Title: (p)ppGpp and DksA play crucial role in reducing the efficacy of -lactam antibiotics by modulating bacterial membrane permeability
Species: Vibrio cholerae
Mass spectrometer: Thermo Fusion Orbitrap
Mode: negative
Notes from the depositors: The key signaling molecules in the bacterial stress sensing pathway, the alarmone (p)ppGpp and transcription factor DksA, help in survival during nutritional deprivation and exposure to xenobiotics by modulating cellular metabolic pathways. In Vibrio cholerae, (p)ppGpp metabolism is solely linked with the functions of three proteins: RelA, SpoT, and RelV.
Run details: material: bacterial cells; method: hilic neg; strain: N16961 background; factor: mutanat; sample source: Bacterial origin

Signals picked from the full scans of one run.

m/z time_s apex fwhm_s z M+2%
876.2610 131 9.2e3 18 - -
674.3369 131 9.0e3 28 - -
980.6802 133 5.3e4 30 - -
980.0143 133 5.2e4 32 - -
835.3439 133 5.0e4 32 1 -
979.3487 133 4.1e4 32 - -
944.5122 133 4.1e4 34 2 -
978.6828 133 4.0e4 30 1 -
692.6705 133 3.7e4 30 - -
552.6599 133 3.6e4 27 - -
978.0175 133 2.9e4 34 - -
872.0105 133 2.9e4 32 - -
837.2577 133 2.8e4 18 - -
768.0011 133 2.7e4 28 - -
947.0084 133 2.6e4 23 2 -
516.6585 133 2.5e4 28 - -
729.3372 133 2.5e4 27 - -
984.0089 133 1.8e4 21 - -
877.2596 133 1.7e4 28 - -
639.6669 133 1.7e4 32 - -
695.0002 133 1.7e4 30 - -
717.4720 133 1.7e4 11 - -
605.6630 133 1.7e4 30 - -
890.5110 133 1.6e4 30 2 -
821.6701 133 1.5e4 23 - -
748.3367 133 1.5e4 32 - -
892.5074 133 1.4e4 28 - -
836.7584 133 1.4e4 32 - -
819.6732 133 1.4e4 34 - -
876.0052 133 1.3e4 32 - -
804.0031 133 1.3e4 36 - -
769.3324 133 1.3e4 18 - -
656.6690 133 1.2e4 28 - -
410.6521 133 1.1e4 25 - -
870.6790 133 1.1e4 34 - -
487.4943 133 1.0e4 27 - -
596.4964 133 9.2e3 36 - -
406.9905 133 9.0e3 20 - -
218.9026 133 9.0e3 14 - -
595.4978 133 8.6e3 12 - -
691.3392 133 8.0e3 18 - -
851.7576 133 8.0e3 27 - -
339.9476 133 8.0e3 32 - -
127.9432 134 5.5e4 30 - -
719.4877 134 4.8e4 7 1 -
354.9861 134 4.8e4 30 - -
497.6595 134 4.6e4 27 - -
981.3457 134 3.8e4 34 - -
945.5107 134 3.8e4 28 - -
515.9928 134 3.6e4 34 - -
766.0043 134 3.6e4 30 - -
730.0029 134 3.2e4 32 - -
461.9911 134 3.0e4 32 - -
767.3355 134 2.9e4 32 - -
745.5029 134 2.8e4 7 - -
782.3404 134 2.7e4 27 - -
246.9824 134 2.6e4 32 - -
801.3395 134 2.3e4 32 - -
835.5105 134 2.3e4 34 - -
449.1739 134 2.3e4 11 - -
515.3270 134 2.1e4 27 - -
300.9842 134 2.1e4 23 - -
146.9669 134 1.9e4 27 - -
838.7556 134 1.8e4 25 1 -
606.3287 134 1.5e4 30 - -
352.9889 134 1.4e4 34 - -
586.6645 134 1.4e4 16 - -
747.6705 134 1.4e4 28 - -
483.3199 134 1.3e4 32 - -
496.3281 134 1.3e4 28 - -
514.6615 134 1.3e4 27 3 -
405.9923 134 1.2e4 32 - -
781.0095 134 1.2e4 32 - -
820.3392 134 1.2e4 34 - -
502.3194 134 1.1e4 14 - -
519.9867 134 1.1e4 34 - -
506.6330 134 1.1e4 12 - -
365.2466 134 9.3e3 20 - -
385.4817 134 7.8e3 25 - -
460.9926 136 4.8e4 32 - -
436.4880 136 3.2e4 30 - -
658.6664 136 3.1e4 30 - -
551.9940 136 2.9e4 30 - -
481.3231 136 2.8e4 32 - -
127.0166 136 2.7e4 12 - -
517.3241 136 2.5e4 32 - -
800.6738 136 2.3e4 21 - -
437.4865 136 2.3e4 28 - -
640.3329 136 2.0e4 28 - -
110.9167 136 1.9e4 25 - -
977.3515 136 1.7e4 34 1 -
589.3268 136 1.7e4 27 - -
428.9852 136 1.5e4 23 - -
800.0082 136 1.5e4 34 - -
976.6859 136 1.5e4 23 - -
409.3206 136 1.5e4 28 - -
554.6569 136 1.4e4 27 - -
843.2390 136 1.3e4 36 1 -
928.3432 136 1.2e4 34 - -
951.2425 136 1.1e4 14 - -
864.0079 136 1.1e4 20 - -
984.6741 136 1.0e4 12 - -
465.6520 136 1.0e4 14 - -
787.6659 136 9.8e3 21 - -
252.9736 136 9.8e3 23 - -
833.3477 136 9.1e3 11 - -
319.2411 136 8.1e3 12 - -
942.7653 136 7.9e3 14 - -
680.3288 136 7.7e3 14 - -
106.9226 138 5.5e4 30 - -
96.9874 138 5.0e4 28 - -
407.9893 138 4.9e4 30 - -
248.9795 138 4.8e4 32 - -
218.9409 138 4.6e4 32 - -
355.9846 138 4.2e4 23 - -
327.4859 138 4.1e4 23 - -
784.3376 138 4.1e4 27 1 54
785.0032 138 4.0e4 34 - -
517.9900 138 4.0e4 32 - -
331.4801 138 3.7e4 30 - -
677.6654 138 3.5e4 32 - -
785.6692 138 3.3e4 21 - -
302.9813 138 3.1e4 30 - -
496.9939 138 3.0e4 28 - -
500.9880 138 2.9e4 32 - -
199.9702 138 2.8e4 30 - -
660.6635 138 2.8e4 34 - -
220.9379 138 2.7e4 32 - -
551.3283 138 2.7e4 30 - -
489.4913 138 2.6e4 27 - -
641.6642 138 2.6e4 32 - -
732.0002 138 2.6e4 23 - -
357.9816 138 2.5e4 28 - -
834.0125 138 2.4e4 32 2 -
802.0052 138 2.4e4 21 - -
479.9917 138 2.4e4 30 - -
435.4894 138 2.4e4 32 - -
488.4927 138 2.2e4 30 - -
299.9857 138 2.2e4 32 - -
445.3219 138 2.1e4 34 - -
764.6729 138 2.0e4 36 - -
427.6540 138 2.0e4 21 - -
640.9981 138 2.0e4 23 - -
443.9903 138 2.0e4 16 - -
464.3210 138 1.9e4 34 - -
275.4811 138 1.9e4 30 - -
482.6544 138 1.8e4 30 - -
381.4878 138 1.8e4 28 - -
438.4850 138 1.7e4 27 - -
446.6533 138 1.7e4 28 - -
332.4786 138 1.7e4 27 - -
513.9958 138 1.7e4 32 - -
479.3260 138 1.7e4 28 - -
944.2618 138 1.6e4 21 - -
607.6601 138 1.6e4 16 - -
492.4868 138 1.6e4 25 - -
587.9952 138 1.5e4 34 - -
945.7610 138 1.4e4 27 - -
501.6535 138 1.4e4 28 - -
426.3228 138 1.4e4 32 - -
643.6610 138 1.3e4 30 - -
447.3189 138 1.2e4 20 - -
642.9960 138 1.2e4 34 - -
841.5013 138 1.2e4 27 - -
291.2098 138 1.2e4 20 - -
544.4914 138 1.0e4 21 - -
585.9974 138 9.6e3 12 - -
947.2579 138 8.6e3 11 2 -
473.4540 138 7.9e3 18 - -
676.9997 140 3.8e4 34 - -
835.0112 140 3.6e4 30 - -
766.6698 140 3.4e4 32 - -
250.9766 140 3.4e4 30 - -
481.9888 140 2.7e4 28 - -
91.9665 140 2.6e4 32 - -
445.9875 140 2.6e4 23 - -
841.3350 140 2.6e4 23 - -
383.4847 140 2.4e4 30 - -
358.9801 140 2.3e4 25 - -
661.3291 140 2.2e4 34 - -
675.0025 140 2.1e4 27 - -
803.3365 140 2.1e4 34 - -
491.4884 140 2.0e4 28 - -
426.9884 140 1.8e4 30 - -
550.6627 140 1.8e4 32 - -
836.2590 140 1.8e4 14 - -
692.0048 140 1.8e4 23 - -
702.3095 140 1.7e4 43 - -
428.3198 140 1.7e4 28 - -
305.9769 140 1.7e4 30 - -
764.0070 140 1.7e4 30 - -
891.5097 140 1.7e4 32 - -
731.0014 140 1.4e4 36 3 -
876.7595 140 1.1e4 27 - -
413.9804 140 1.1e4 28 - -
916.5130 140 9.1e3 12 - -
159.0662 141 2.6e4 16 - -
144.0665 141 2.1e4 28 - -
185.0091 141 2.0e4 7 - -
216.9055 141 1.8e4 46 - -
